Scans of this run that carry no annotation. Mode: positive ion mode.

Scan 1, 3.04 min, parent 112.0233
| 75.012 | 9 |
| 81.012 | 8 |
| 84.014 | 15 |
| 88.959 | 5 |
| 89.002 | 18 |
| 90.014 | 8 |
| 93.022 | 100 |
| 99.021 | 96 |
| 103.024 | 8 |
| 105.999 | 8 |
| 106.027 | 5 |

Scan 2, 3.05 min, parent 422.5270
| 119.001 | 32 |
| 131.000 | 51 |
| 149.012 | 66 |
| 149.985 | 19 |
| 206.078 | 21 |
| 223.054 | 30 |
| 224.988 | 19 |
| 227.929 | 21 |
| 243.935 | 38 |
| 245.933 | 22 |
| 272.934 | 20 |
| 288.958 | 29 |
| 299.193 | 19 |
| 328.008 | 27 |
| 331.957 | 22 |
| 336.944 | 23 |
| 338.187 | 19 |
| 377.019 | 100 |
| 377.188 | 19 |
| 381.909 | 20 |
| 393.997 | 31 |
| 397.037 | 20 |

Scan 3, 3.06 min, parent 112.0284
| 75.010 | 3 |
| 81.010 | 5 |
| 82.980 | 5 |
| 84.015 | 32 |
| 88.027 | 4 |
| 88.951 | 4 |
| 93.021 | 99 |
| 94.025 | 9 |
| 94.064 | 3 |
| 99.021 | 50 |
| 102.024 | 4 |
| 102.951 | 4 |
| 103.022 | 5 |
| 106.015 | 10 |
| 112.029 | 100 |

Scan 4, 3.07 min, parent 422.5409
| 98.975 | 51 |
| 119.003 | 35 |
| 131.001 | 100 |
| 142.906 | 30 |
| 143.120 | 32 |
| 149.012 | 79 |
| 152.993 | 29 |
| 185.040 | 37 |
| 245.937 | 36 |
| 247.938 | 39 |
| 268.982 | 32 |
| 306.996 | 29 |
| 310.946 | 29 |
| 371.960 | 34 |
| 373.960 | 37 |
| 375.015 | 45 |
| 376.464 | 32 |
| 376.802 | 32 |
| 377.018 | 80 |
| 386.012 | 29 |
| 393.975 | 32 |
| 397.032 | 41 |

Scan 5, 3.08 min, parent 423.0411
| 131.000 | 39 |
| 140.066 | 22 |
| 149.013 | 100 |
| 150.020 | 19 |
| 167.023 | 56 |
| 185.950 | 31 |
| 213.020 | 26 |
| 219.062 | 22 |
| 229.924 | 21 |
| 243.940 | 44 |
| 245.937 | 20 |
| 269.935 | 20 |
| 276.834 | 23 |
| 288.997 | 22 |
| 290.924 | 31 |
| 291.906 | 20 |
| 351.965 | 26 |
| 377.018 | 82 |
| 380.814 | 26 |
| 380.906 | 22 |
| 386.034 | 22 |
| 393.972 | 38 |

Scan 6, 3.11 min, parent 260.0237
| 97.062 | 8 |
| 121.101 | 9 |
| 131.003 | 42 |
| 149.012 | 76 |
| 150.016 | 7 |
| 164.983 | 8 |
| 166.976 | 24 |
| 184.989 | 46 |
| 186.981 | 17 |
| 187.022 | 7 |
| 203.000 | 53 |
| 204.995 | 13 |
| 223.048 | 100 |
| 224.051 | 10 |
| 230.952 | 9 |
| 249.109 | 5 |
| 258.238 | 6 |

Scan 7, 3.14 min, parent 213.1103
| 90.059 | 12 |
| 125.984 | 5 |
| 131.931 | 8 |
| 133.087 | 8 |
| 156.979 | 8 |
| 191.078 | 10 |
| 195.119 | 8 |
| 195.141 | 6 |
| 202.050 | 9 |
| 213.107 | 100 |

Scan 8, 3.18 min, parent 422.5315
| 130.008 | 14 |
| 130.983 | 14 |
| 131.000 | 35 |
| 149.013 | 100 |
| 153.006 | 23 |
| 166.997 | 19 |
| 167.022 | 23 |
| 169.024 | 20 |
| 183.963 | 14 |
| 191.971 | 14 |
| 243.942 | 14 |
| 247.997 | 14 |
| 254.283 | 17 |
| 297.008 | 13 |
| 299.200 | 15 |
| 319.003 | 14 |
| 361.971 | 12 |
| 377.016 | 91 |
| 386.020 | 18 |
| 391.651 | 15 |
| 393.973 | 15 |
| 394.958 | 12 |

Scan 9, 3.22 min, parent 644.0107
| 116.923 | 7 |
| 131.000 | 8 |
| 168.039 | 8 |
| 201.075 | 10 |
| 255.154 | 10 |
| 269.938 | 13 |
| 333.117 | 8 |
| 339.214 | 8 |
| 340.948 | 11 |
| 370.891 | 9 |
| 378.787 | 8 |
| 410.930 | 7 |
| 457.891 | 9 |
| 468.413 | 10 |
| 491.830 | 11 |
| 558.534 | 16 |
| 566.775 | 8 |
| 585.203 | 8 |
| 601.028 | 8 |
| 620.967 | 9 |
| 623.058 | 9 |
| 644.014 | 100 |

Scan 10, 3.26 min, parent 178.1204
| 109.104 | 11 |
| 119.049 | 17 |
| 131.002 | 6 |
| 133.921 | 13 |
| 149.014 | 10 |
| 151.020 | 6 |
| 158.017 | 4 |
| 167.022 | 25 |
| 168.993 | 13 |
| 178.122 | 100 |

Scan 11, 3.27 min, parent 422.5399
| 112.993 | 24 |
| 131.001 | 64 |
| 132.997 | 25 |
| 149.012 | 100 |
| 167.021 | 54 |
| 167.938 | 20 |
| 179.003 | 24 |
| 206.976 | 24 |
| 208.971 | 32 |
| 212.914 | 46 |
| 222.042 | 30 |
| 227.935 | 22 |
| 307.988 | 27 |
| 334.931 | 20 |
| 349.965 | 28 |
| 356.014 | 24 |
| 372.969 | 21 |
| 373.976 | 38 |
| 376.950 | 43 |
| 377.013 | 67 |
| 378.377 | 34 |
| 397.019 | 25 |

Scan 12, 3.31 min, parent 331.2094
| 125.023 | 6 |
| 133.080 | 8 |
| 155.019 | 7 |
| 207.998 | 5 |
| 210.024 | 7 |
| 219.043 | 5 |
| 239.040 | 6 |
| 247.096 | 7 |
| 273.160 | 4 |
| 306.982 | 5 |
| 323.738 | 11 |
| 329.193 | 26 |
| 331.207 | 100 |

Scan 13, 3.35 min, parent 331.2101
| 119.088 | 2 |
| 145.960 | 2 |
| 186.939 | 4 |
| 192.911 | 3 |
| 227.039 | 3 |
| 237.005 | 4 |
| 276.008 | 3 |
| 301.994 | 4 |
| 314.091 | 3 |
| 325.075 | 2 |
| 329.195 | 15 |
| 329.241 | 4 |
| 331.210 | 100 |

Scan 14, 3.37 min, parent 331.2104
| 152.863 | 6 |
| 163.999 | 5 |
| 181.035 | 4 |
| 190.961 | 4 |
| 212.008 | 3 |
| 220.993 | 5 |
| 224.948 | 4 |
| 227.208 | 4 |
| 240.094 | 3 |
| 242.032 | 3 |
| 243.108 | 4 |
| 253.116 | 4 |
| 254.152 | 6 |
| 259.003 | 4 |
| 265.038 | 3 |
| 278.031 | 6 |
| 283.943 | 3 |
| 290.958 | 3 |
| 302.939 | 4 |
| 326.930 | 3 |
| 329.194 | 14 |
| 331.210 | 100 |

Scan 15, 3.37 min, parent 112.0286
| 81.009 | 4 |
| 84.006 | 5 |
| 84.014 | 6 |
| 90.015 | 5 |
| 90.946 | 7 |
| 93.021 | 100 |
| 94.021 | 6 |
| 99.021 | 39 |
| 102.024 | 5 |
| 103.020 | 3 |
| 106.003 | 6 |
| 108.027 | 7 |
| 112.028 | 98 |

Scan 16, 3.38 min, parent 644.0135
| 89.060 | 6 |
| 151.009 | 10 |
| 168.909 | 6 |
| 268.972 | 7 |
| 281.078 | 7 |
| 333.004 | 8 |
| 354.900 | 9 |
| 371.970 | 6 |
| 383.045 | 7 |
| 383.204 | 8 |
| 392.943 | 8 |
| 478.000 | 6 |
| 488.814 | 7 |
| 488.925 | 6 |
| 494.712 | 8 |
| 548.115 | 6 |
| 550.992 | 6 |
| 564.200 | 8 |
| 568.706 | 7 |
| 579.217 | 14 |
| 593.998 | 7 |
| 644.011 | 100 |

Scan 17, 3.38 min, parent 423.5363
| 128.036 | 32 |
| 131.000 | 100 |
| 134.995 | 52 |
| 149.010 | 71 |
| 167.018 | 98 |
| 210.912 | 27 |
| 229.922 | 44 |
| 243.947 | 29 |
| 250.912 | 30 |
| 251.927 | 32 |
| 260.957 | 30 |
| 261.027 | 28 |
| 268.016 | 34 |
| 280.943 | 29 |
| 287.971 | 35 |
| 289.951 | 31 |
| 291.931 | 38 |
| 294.987 | 28 |
| 331.949 | 29 |
| 377.016 | 94 |
| 397.024 | 35 |
| 414.238 | 31 |

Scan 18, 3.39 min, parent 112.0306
| 75.012 | 26 |
| 75.044 | 7 |
| 84.012 | 10 |
| 84.085 | 10 |
| 93.020 | 78 |
| 98.999 | 8 |
| 99.018 | 26 |
| 102.027 | 19 |
| 112.028 | 100 |

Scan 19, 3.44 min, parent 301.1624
| 83.085 | 5 |
| 107.083 | 5 |
| 132.942 | 7 |
| 149.010 | 7 |
| 184.092 | 4 |
| 191.004 | 4 |
| 217.960 | 6 |
| 229.037 | 6 |
| 229.070 | 9 |
| 243.076 | 5 |
| 246.034 | 10 |
| 249.061 | 5 |
| 255.158 | 10 |
| 283.134 | 4 |
| 283.173 | 12 |
| 299.141 | 6 |
| 299.183 | 12 |
| 301.164 | 100 |

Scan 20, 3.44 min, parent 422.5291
| 112.987 | 17 |
| 131.003 | 100 |
| 149.012 | 89 |
| 164.961 | 22 |
| 167.020 | 28 |
| 196.131 | 21 |
| 218.037 | 19 |
| 229.935 | 20 |
| 246.918 | 25 |
| 248.984 | 19 |
| 287.950 | 30 |
| 296.989 | 22 |
| 301.282 | 23 |
| 331.966 | 31 |
| 347.008 | 21 |
| 347.073 | 21 |
| 376.465 | 20 |
| 376.975 | 20 |
| 377.008 | 78 |
| 386.029 | 55 |
| 391.972 | 24 |
| 406.257 | 28 |

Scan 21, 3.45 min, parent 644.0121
| 187.236 | 12 |
| 221.142 | 9 |
| 246.980 | 7 |
| 255.040 | 10 |
| 261.139 | 7 |
| 300.118 | 12 |
| 302.160 | 9 |
| 353.958 | 10 |
| 387.904 | 8 |
| 463.921 | 8 |
| 465.019 | 9 |
| 465.276 | 8 |
| 473.096 | 7 |
| 480.725 | 11 |
| 484.796 | 7 |
| 496.789 | 8 |
| 513.484 | 9 |
| 541.405 | 8 |
| 555.027 | 8 |
| 570.314 | 18 |
| 622.355 | 9 |
| 644.012 | 100 |

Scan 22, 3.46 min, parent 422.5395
| 117.093 | 21 |
| 131.002 | 66 |
| 149.011 | 80 |
| 167.026 | 63 |
| 206.992 | 18 |
| 245.934 | 30 |
| 247.201 | 18 |
| 282.051 | 15 |
| 308.001 | 15 |
| 348.947 | 19 |
| 367.055 | 16 |
| 376.103 | 24 |
| 376.452 | 29 |
| 376.771 | 16 |
| 377.016 | 100 |
| 377.263 | 17 |
| 382.928 | 20 |
| 385.977 | 17 |
| 386.027 | 53 |
| 390.168 | 16 |
| 397.029 | 41 |
| 399.931 | 17 |

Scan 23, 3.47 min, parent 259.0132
| 124.118 | 8 |
| 131.003 | 40 |
| 148.821 | 7 |
| 149.013 | 53 |
| 150.009 | 8 |
| 154.099 | 11 |
| 166.983 | 12 |
| 167.004 | 9 |
| 167.023 | 29 |
| 182.954 | 7 |
| 184.989 | 100 |
| 185.028 | 9 |
| 186.925 | 6 |
| 203.002 | 19 |
| 204.007 | 11 |
| 213.004 | 9 |
| 221.023 | 9 |
| 223.010 | 7 |
| 223.049 | 91 |
| 225.051 | 9 |
| 241.056 | 8 |
| 243.097 | 8 |

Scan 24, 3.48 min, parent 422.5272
| 100.995 | 23 |
| 128.000 | 23 |
| 131.002 | 48 |
| 144.001 | 22 |
| 149.013 | 30 |
| 164.982 | 33 |
| 167.023 | 100 |
| 191.932 | 26 |
| 224.961 | 23 |
| 232.996 | 31 |
| 245.952 | 34 |
| 251.008 | 22 |
| 263.943 | 42 |
| 270.921 | 23 |
| 277.713 | 33 |
| 278.181 | 25 |
| 363.180 | 24 |
| 364.162 | 27 |
| 377.017 | 68 |
| 377.130 | 35 |
| 386.022 | 74 |
| 413.926 | 25 |

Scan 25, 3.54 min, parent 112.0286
| 75.009 | 8 |
| 82.982 | 5 |
| 84.016 | 13 |
| 86.976 | 4 |
| 90.016 | 13 |
| 92.919 | 6 |
| 93.022 | 100 |
| 94.022 | 5 |
| 97.013 | 5 |
| 98.017 | 5 |
| 98.952 | 6 |
| 99.022 | 43 |
| 100.023 | 5 |
| 102.026 | 5 |
| 107.011 | 5 |
| 112.028 | 41 |

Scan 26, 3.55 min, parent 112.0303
| 75.009 | 6 |
| 81.011 | 5 |
| 84.016 | 25 |
| 86.984 | 8 |
| 89.859 | 8 |
| 89.964 | 4 |
| 90.015 | 35 |
| 93.020 | 93 |
| 97.010 | 5 |
| 99.021 | 70 |
| 102.024 | 5 |
| 106.030 | 8 |
| 112.029 | 100 |

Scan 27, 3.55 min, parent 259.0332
| 83.047 | 7 |
| 131.004 | 43 |
| 134.991 | 6 |
| 149.012 | 48 |
| 166.980 | 21 |
| 167.024 | 20 |
| 183.101 | 6 |
| 184.988 | 30 |
| 185.029 | 5 |
| 186.877 | 9 |
| 186.983 | 7 |
| 187.223 | 10 |
| 198.054 | 4 |
| 203.000 | 19 |
| 204.996 | 13 |
| 219.973 | 6 |
| 223.018 | 9 |
| 223.048 | 100 |
| 241.063 | 7 |
| 248.066 | 5 |

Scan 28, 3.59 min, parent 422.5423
| 131.001 | 25 |
| 149.012 | 60 |
| 167.027 | 23 |
| 186.040 | 15 |
| 231.006 | 14 |
| 241.944 | 16 |
| 248.945 | 17 |
| 283.839 | 17 |
| 290.918 | 15 |
| 311.951 | 14 |
| 328.946 | 14 |
| 358.200 | 14 |
| 373.976 | 13 |
| 376.730 | 16 |
| 377.023 | 100 |
| 377.074 | 13 |
| 377.170 | 18 |
| 401.138 | 13 |
| 411.983 | 15 |
| 414.944 | 13 |
| 415.983 | 14 |
| 416.971 | 18 |

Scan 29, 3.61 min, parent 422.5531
| 131.004 | 26 |
| 133.106 | 24 |
| 145.005 | 17 |
| 145.037 | 16 |
| 149.011 | 90 |
| 165.942 | 20 |
| 167.025 | 35 |
| 179.933 | 18 |
| 243.940 | 16 |
| 247.934 | 17 |
| 250.914 | 18 |
| 288.924 | 16 |
| 366.112 | 16 |
| 374.998 | 17 |
| 376.742 | 16 |
| 377.015 | 100 |
| 377.238 | 18 |
| 379.008 | 24 |
| 384.025 | 20 |
| 393.965 | 17 |
| 413.995 | 18 |
| 420.260 | 16 |

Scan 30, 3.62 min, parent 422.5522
| 112.987 | 16 |
| 130.999 | 44 |
| 148.990 | 14 |
| 149.015 | 91 |
| 167.025 | 42 |
| 174.960 | 16 |
| 204.972 | 17 |
| 205.965 | 14 |
| 208.967 | 23 |
| 223.049 | 14 |
| 226.916 | 14 |
| 268.919 | 14 |
| 289.942 | 21 |
| 307.998 | 20 |
| 315.174 | 23 |
| 322.999 | 14 |
| 376.743 | 25 |
| 377.016 | 100 |
| 377.744 | 16 |
| 386.022 | 21 |
| 397.030 | 17 |
| 415.967 | 20 |

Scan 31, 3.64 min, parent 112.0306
| 75.012 | 10 |
| 84.015 | 22 |
| 90.017 | 9 |
| 93.020 | 90 |
| 99.019 | 46 |
| 102.026 | 11 |
| 103.092 | 10 |
| 107.025 | 5 |
| 112.029 | 100 |

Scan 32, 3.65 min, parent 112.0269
| 75.011 | 5 |
| 75.042 | 5 |
| 84.016 | 39 |
| 90.015 | 8 |
| 93.020 | 87 |
| 98.006 | 4 |
| 99.021 | 37 |
| 99.051 | 4 |
| 100.990 | 4 |
| 103.027 | 20 |
| 106.030 | 4 |
| 112.028 | 100 |

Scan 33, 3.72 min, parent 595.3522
| 131.004 | 10 |
| 134.099 | 5 |
| 166.091 | 8 |
| 178.090 | 4 |
| 180.098 | 7 |
| 187.028 | 4 |
| 225.141 | 7 |
| 244.238 | 6 |
| 270.135 | 5 |
| 272.975 | 5 |
| 285.155 | 10 |
| 343.171 | 9 |
| 344.178 | 19 |
| 345.180 | 33 |
| 346.185 | 12 |
| 470.264 | 36 |
| 471.202 | 4 |
| 471.265 | 11 |
| 472.275 | 6 |
| 505.224 | 5 |
| 593.337 | 7 |
| 595.354 | 100 |

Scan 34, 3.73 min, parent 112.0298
| 84.016 | 44 |
| 84.071 | 9 |
| 88.953 | 9 |
| 90.017 | 8 |
| 90.949 | 5 |
| 93.020 | 100 |
| 97.008 | 14 |
| 99.019 | 35 |
| 107.013 | 8 |
| 108.957 | 6 |
| 112.027 | 52 |

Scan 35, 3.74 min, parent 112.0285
| 75.010 | 9 |
| 75.045 | 12 |
| 82.978 | 7 |
| 84.015 | 28 |
| 85.013 | 11 |
| 87.004 | 9 |
| 90.011 | 11 |
| 93.021 | 100 |
| 99.023 | 38 |
| 100.990 | 5 |
| 102.025 | 11 |
| 106.013 | 11 |
| 112.029 | 61 |

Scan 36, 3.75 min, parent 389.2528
| 177.112 | 5 |
| 207.035 | 5 |
| 232.101 | 5 |
| 264.952 | 4 |
| 285.034 | 6 |
| 287.090 | 5 |
| 292.910 | 5 |
| 313.989 | 5 |
| 317.055 | 5 |
| 332.097 | 7 |
| 366.926 | 6 |
| 369.844 | 5 |
| 387.236 | 29 |
| 389.251 | 100 |

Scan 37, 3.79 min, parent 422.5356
| 87.095 | 15 |
| 100.992 | 20 |
| 131.001 | 28 |
| 149.013 | 67 |
| 162.873 | 14 |
| 167.025 | 74 |
| 203.016 | 34 |
| 209.976 | 14 |
| 250.002 | 17 |
| 287.956 | 14 |
| 290.923 | 15 |
| 295.145 | 14 |
| 297.020 | 15 |
| 353.953 | 15 |
| 376.723 | 29 |
| 377.020 | 100 |
| 386.012 | 29 |
| 392.111 | 14 |
| 395.068 | 23 |
| 397.035 | 16 |
| 403.326 | 17 |
| 413.356 | 18 |

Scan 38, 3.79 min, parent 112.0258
| 75.011 | 9 |
| 81.018 | 11 |
| 84.015 | 52 |
| 91.016 | 10 |
| 93.019 | 100 |
| 94.022 | 15 |
| 98.952 | 6 |
| 98.977 | 6 |
| 99.021 | 45 |
| 99.045 | 7 |
| 99.081 | 7 |
| 106.027 | 9 |
| 108.025 | 9 |

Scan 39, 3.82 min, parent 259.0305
| 83.086 | 7 |
| 102.091 | 6 |
| 131.004 | 29 |
| 147.080 | 7 |
| 149.013 | 59 |
| 166.974 | 11 |
| 167.022 | 25 |
| 169.989 | 10 |
| 184.993 | 46 |
| 185.993 | 5 |
| 187.007 | 9 |
| 189.039 | 8 |
| 197.141 | 9 |
| 202.998 | 51 |
| 223.049 | 100 |
| 223.156 | 7 |
| 231.261 | 10 |
| 242.868 | 6 |

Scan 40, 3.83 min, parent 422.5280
| 112.991 | 17 |
| 116.994 | 17 |
| 131.002 | 54 |
| 149.012 | 71 |
| 164.147 | 16 |
| 167.026 | 34 |
| 174.979 | 17 |
| 175.002 | 17 |
| 201.063 | 16 |
| 201.090 | 17 |
| 349.024 | 15 |
| 376.456 | 20 |
| 376.733 | 17 |
| 377.016 | 100 |
| 377.070 | 20 |
| 378.011 | 21 |
| 378.144 | 16 |
| 386.016 | 21 |
| 387.038 | 16 |
| 393.984 | 20 |
| 397.029 | 31 |
| 407.030 | 17 |

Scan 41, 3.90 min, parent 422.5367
| 131.002 | 100 |
| 144.016 | 30 |
| 149.011 | 99 |
| 163.004 | 35 |
| 174.105 | 29 |
| 223.054 | 71 |
| 227.987 | 28 |
| 229.938 | 53 |
| 259.029 | 29 |
| 266.988 | 36 |
| 268.989 | 29 |
| 272.898 | 38 |
| 287.937 | 29 |
| 373.982 | 37 |
| 376.417 | 35 |
| 376.686 | 46 |
| 377.020 | 90 |
| 377.160 | 31 |
| 377.723 | 37 |
| 397.038 | 29 |
| 399.049 | 39 |
| 420.273 | 49 |

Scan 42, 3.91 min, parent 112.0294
| 75.010 | 10 |
| 75.043 | 8 |
| 82.980 | 6 |
| 84.016 | 33 |
| 88.955 | 5 |
| 90.016 | 8 |
| 93.020 | 100 |
| 98.008 | 7 |
| 99.020 | 56 |
| 106.018 | 7 |
| 112.028 | 49 |

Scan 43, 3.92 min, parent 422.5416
| 82.977 | 19 |
| 131.002 | 67 |
| 149.012 | 100 |
| 151.015 | 20 |
| 167.020 | 82 |
| 177.060 | 22 |
| 207.001 | 22 |
| 209.947 | 21 |
| 226.962 | 17 |
| 238.904 | 21 |
| 248.911 | 18 |
| 289.930 | 17 |
| 291.907 | 17 |
| 309.950 | 28 |
| 311.118 | 17 |
| 352.180 | 17 |
| 357.392 | 18 |
| 377.016 | 78 |
| 377.254 | 24 |
| 397.034 | 35 |
| 402.173 | 30 |
| 420.274 | 24 |

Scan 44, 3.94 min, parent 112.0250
| 75.003 | 6 |
| 84.015 | 14 |
| 85.017 | 5 |
| 88.007 | 6 |
| 88.022 | 6 |
| 88.954 | 4 |
| 93.021 | 83 |
| 97.013 | 10 |
| 99.020 | 23 |
| 102.026 | 5 |
| 103.024 | 7 |
| 106.025 | 6 |
| 112.028 | 100 |

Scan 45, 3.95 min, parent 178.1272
| 84.959 | 9 |
| 100.972 | 7 |
| 119.050 | 20 |
| 125.020 | 5 |
| 129.965 | 6 |
| 131.000 | 10 |
| 137.959 | 12 |
| 149.017 | 8 |
| 167.022 | 13 |
| 172.999 | 8 |
| 175.116 | 7 |
| 178.124 | 100 |

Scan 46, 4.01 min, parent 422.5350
| 116.038 | 26 |
| 131.000 | 71 |
| 149.012 | 74 |
| 167.025 | 53 |
| 170.953 | 24 |
| 185.945 | 19 |
| 214.930 | 21 |
| 245.932 | 33 |
| 247.933 | 24 |
| 256.982 | 21 |
| 268.088 | 23 |
| 305.007 | 21 |
| 332.076 | 24 |
| 338.003 | 28 |
| 351.083 | 21 |
| 359.904 | 20 |
| 376.760 | 27 |
| 377.021 | 100 |
| 377.771 | 20 |
| 385.158 | 29 |
| 386.022 | 46 |
| 387.159 | 25 |

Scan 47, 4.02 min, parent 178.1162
| 92.059 | 38 |
| 105.069 | 40 |
| 119.050 | 97 |
| 131.001 | 54 |
| 137.025 | 49 |
| 149.013 | 100 |
| 150.018 | 38 |
| 151.015 | 68 |
| 155.971 | 43 |
| 156.062 | 46 |
| 159.006 | 51 |
| 159.115 | 25 |
| 167.016 | 63 |
| 169.028 | 42 |
| 172.954 | 26 |

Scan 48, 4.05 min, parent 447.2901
| 119.086 | 7 |
| 151.019 | 15 |
| 196.987 | 6 |
| 207.054 | 9 |
| 228.907 | 6 |
| 261.107 | 5 |
| 284.941 | 5 |
| 308.150 | 5 |
| 314.833 | 6 |
| 316.853 | 5 |
| 322.166 | 5 |
| 342.888 | 5 |
| 352.994 | 5 |
| 356.121 | 5 |
| 361.941 | 8 |
| 401.175 | 7 |
| 416.122 | 8 |
| 417.811 | 5 |
| 431.249 | 5 |
| 444.408 | 5 |
| 445.240 | 6 |
| 447.292 | 100 |

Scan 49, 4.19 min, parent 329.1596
| 125.094 | 6 |
| 189.003 | 7 |
| 208.175 | 8 |
| 225.187 | 10 |
| 227.951 | 14 |
| 246.069 | 11 |
| 247.239 | 9 |
| 257.105 | 7 |
| 261.011 | 7 |
| 269.936 | 6 |
| 271.077 | 8 |
| 277.970 | 6 |
| 292.971 | 5 |
| 305.131 | 8 |
| 327.079 | 6 |
| 329.159 | 100 |

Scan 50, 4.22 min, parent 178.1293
| 98.973 | 44 |
| 119.049 | 65 |
| 131.005 | 61 |
| 167.025 | 100 |

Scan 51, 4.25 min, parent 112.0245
| 76.007 | 16 |
| 84.017 | 14 |
| 90.019 | 12 |
| 93.020 | 100 |
| 99.020 | 93 |
| 100.992 | 6 |
| 102.026 | 31 |
| 103.023 | 11 |
| 106.026 | 14 |

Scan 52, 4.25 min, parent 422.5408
| 112.990 | 19 |
| 115.076 | 20 |
| 131.000 | 46 |
| 149.015 | 39 |
| 153.990 | 16 |
| 167.022 | 32 |
| 170.968 | 20 |
| 191.079 | 20 |
| 213.916 | 20 |
| 227.208 | 19 |
| 244.937 | 17 |
| 288.934 | 17 |
| 302.919 | 18 |
| 311.948 | 26 |
| 322.243 | 17 |
| 338.018 | 17 |
| 339.004 | 17 |
| 377.019 | 100 |
| 383.873 | 17 |
| 386.021 | 40 |
| 413.986 | 27 |
| 420.188 | 17 |

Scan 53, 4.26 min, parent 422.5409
| 98.976 | 11 |
| 131.002 | 69 |
| 148.965 | 12 |
| 149.014 | 100 |
| 180.178 | 16 |
| 200.199 | 11 |
| 225.114 | 12 |
| 245.934 | 11 |
| 246.917 | 16 |
| 254.994 | 14 |
| 289.945 | 11 |
| 309.067 | 12 |
| 325.692 | 20 |
| 345.020 | 24 |
| 361.225 | 12 |
| 377.015 | 95 |
| 386.293 | 11 |
| 387.031 | 35 |
| 389.117 | 12 |
| 397.030 | 12 |
| 397.966 | 15 |
| 413.986 | 11 |

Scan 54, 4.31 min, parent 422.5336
| 102.980 | 24 |
| 112.990 | 18 |
| 119.001 | 18 |
| 131.005 | 37 |
| 132.078 | 28 |
| 149.013 | 81 |
| 162.097 | 38 |
| 167.022 | 37 |
| 185.035 | 20 |
| 185.947 | 21 |
| 223.137 | 35 |
| 256.955 | 20 |
| 295.090 | 26 |
| 345.885 | 20 |
| 374.825 | 19 |
| 376.702 | 27 |
| 376.761 | 33 |
| 377.011 | 100 |
| 385.299 | 28 |
| 395.965 | 20 |
| 396.228 | 20 |
| 399.164 | 42 |

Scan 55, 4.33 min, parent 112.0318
| 81.011 | 6 |
| 84.014 | 24 |
| 84.082 | 5 |
| 87.005 | 7 |
| 87.979 | 6 |
| 88.007 | 8 |
| 88.998 | 7 |
| 90.016 | 6 |
| 93.021 | 87 |
| 99.021 | 45 |
| 100.942 | 6 |
| 102.137 | 4 |
| 103.019 | 13 |
| 112.028 | 100 |

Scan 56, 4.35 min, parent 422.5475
| 131.003 | 92 |
| 149.013 | 65 |
| 151.022 | 25 |
| 167.023 | 100 |
| 198.959 | 20 |
| 210.918 | 18 |
| 269.940 | 18 |
| 287.953 | 19 |
| 307.995 | 18 |
| 308.908 | 20 |
| 332.947 | 22 |
| 334.009 | 22 |
| 341.990 | 20 |
| 351.920 | 29 |
| 367.036 | 26 |
| 376.292 | 23 |
| 377.020 | 68 |
| 385.997 | 20 |
| 386.029 | 52 |
| 393.977 | 20 |
| 397.032 | 23 |
| 420.251 | 43 |

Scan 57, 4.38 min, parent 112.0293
| 75.011 | 14 |
| 84.016 | 21 |
| 88.003 | 8 |
| 93.021 | 100 |
| 93.072 | 4 |
| 99.007 | 6 |
| 102.026 | 9 |
| 106.028 | 9 |
| 106.962 | 6 |
| 112.029 | 57 |

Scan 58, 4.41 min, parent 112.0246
| 75.006 | 23 |
| 84.016 | 29 |
| 88.953 | 7 |
| 90.014 | 11 |
| 93.021 | 71 |
| 93.057 | 10 |
| 97.008 | 10 |
| 99.020 | 37 |
| 102.024 | 15 |
| 112.028 | 100 |

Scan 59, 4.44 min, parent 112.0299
| 75.011 | 6 |
| 82.981 | 6 |
| 83.986 | 7 |
| 84.017 | 21 |
| 89.001 | 11 |
| 92.953 | 10 |
| 93.020 | 100 |
| 99.021 | 54 |
| 100.968 | 7 |
| 100.993 | 9 |
| 112.029 | 84 |

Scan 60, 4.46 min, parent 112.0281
| 84.015 | 16 |
| 85.019 | 8 |
| 88.005 | 6 |
| 90.013 | 4 |
| 93.021 | 100 |
| 95.110 | 5 |
| 97.010 | 7 |
| 97.023 | 6 |
| 99.020 | 46 |
| 103.024 | 6 |
| 106.001 | 7 |
| 112.028 | 85 |

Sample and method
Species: Homo sapiens
Instrument: maXis
Preparation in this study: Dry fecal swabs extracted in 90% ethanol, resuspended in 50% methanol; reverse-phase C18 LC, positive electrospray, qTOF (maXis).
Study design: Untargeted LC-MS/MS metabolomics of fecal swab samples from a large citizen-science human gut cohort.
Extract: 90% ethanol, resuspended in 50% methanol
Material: feces
Data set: AmericanGut3K dataset
